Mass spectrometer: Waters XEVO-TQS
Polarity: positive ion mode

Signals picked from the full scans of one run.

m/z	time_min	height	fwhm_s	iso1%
143.292	4.64	9.0e6	14	-
99.807	4.64	9.0e6	82	-
101.985	4.64	8.7e6	49	-
142.780	4.64	8.5e6	33	-
138.809	4.64	8.3e6	20	-
128.434	4.67	1.6e7	63	-
97.438	4.67	1.5e7	14	-
56.257	4.67	1.5e7	35	-
87.511	4.67	1.5e7	18	-
161.607	4.67	1.4e7	82	-
59.331	4.67	1.2e7	10	-
114.921	4.67	1.2e7	55	-
55.616	4.67	1.2e7	10	-
138.937	4.67	1.2e7	139	-
133.430	4.67	1.1e7	35	-
141.050	4.67	1.1e7	75	-
218.985	4.67	1.1e7	39	-
157.060	4.67	1.1e7	22	-
99.871	4.67	1.0e7	98	-
142.972	4.67	1.0e7	71	-
174.223	4.67	1.0e7	94	-
113.961	4.67	9.8e6	12	-
144.124	4.67	9.4e6	45	-
159.174	4.67	9.2e6	27	-
95.132	4.67	8.5e6	12	-
56.065	4.71	1.9e7	10	-
60.420	4.71	1.9e7	10	-
61.381	4.71	1.8e7	10	-
55.745	4.71	1.6e7	12	-
56.001	4.71	1.6e7	16	-
133.365	4.71	1.3e7	63	-
116.394	4.71	1.2e7	12	-
179.538	4.71	1.2e7	37	-
74.062	4.71	1.2e7	59	-
83.668	4.71	1.1e7	77	-
171.021	4.71	1.1e7	145	-
73.805	4.71	1.1e7	14	-
88.023	4.71	1.0e7	59	-
219.049	4.71	9.8e6	35	-
159.110	4.71	9.5e6	20	-
